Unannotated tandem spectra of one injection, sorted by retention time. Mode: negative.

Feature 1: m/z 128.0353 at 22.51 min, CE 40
{"ions": {"82.030": 5, "114.917": 3, "128.035": 100}}

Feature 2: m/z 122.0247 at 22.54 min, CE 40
{"ions": {"78.035": 100, "94.030": 8, "122.025": 53}}

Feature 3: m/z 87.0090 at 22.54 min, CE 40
{"ions": {"57.872": 12, "59.363": 14, "68.025": 11, "87.009": 100}}

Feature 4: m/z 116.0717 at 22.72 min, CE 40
{"ions": {"99.123": 3, "116.072": 100}}

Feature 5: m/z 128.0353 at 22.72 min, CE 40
{"ions": {"56.059": 3, "60.481": 3, "111.626": 4, "128.035": 100}}

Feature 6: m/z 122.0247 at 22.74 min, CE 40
{"ions": {"59.014": 4, "60.017": 4, "78.035": 100, "79.038": 5, "94.030": 10, "122.025": 59}}

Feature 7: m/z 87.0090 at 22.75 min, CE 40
{"ions": {"53.379": 9, "60.265": 9, "60.742": 9, "66.937": 9, "87.009": 100}}

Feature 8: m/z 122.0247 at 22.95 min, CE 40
{"ions": {"60.017": 5, "61.023": 5, "78.035": 100, "122.025": 73}}

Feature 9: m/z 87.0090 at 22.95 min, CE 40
{"ions": {"52.225": 11, "53.650": 12, "54.147": 11, "57.768": 11, "58.823": 13, "62.318": 12, "87.009": 100}}

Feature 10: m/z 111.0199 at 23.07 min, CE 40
{"ions": {"92.578": 10, "111.020": 100}}

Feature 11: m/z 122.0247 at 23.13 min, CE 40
{"ions": {"60.017": 5, "78.035": 100, "122.025": 72}}

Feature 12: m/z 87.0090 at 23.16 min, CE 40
{"ions": {"51.823": 20, "51.890": 16, "53.241": 15, "57.926": 18, "66.426": 19, "70.773": 21, "87.009": 100}}

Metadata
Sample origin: Mus musculus
Instrument: Thermo Q Exactive Orbitrap
Study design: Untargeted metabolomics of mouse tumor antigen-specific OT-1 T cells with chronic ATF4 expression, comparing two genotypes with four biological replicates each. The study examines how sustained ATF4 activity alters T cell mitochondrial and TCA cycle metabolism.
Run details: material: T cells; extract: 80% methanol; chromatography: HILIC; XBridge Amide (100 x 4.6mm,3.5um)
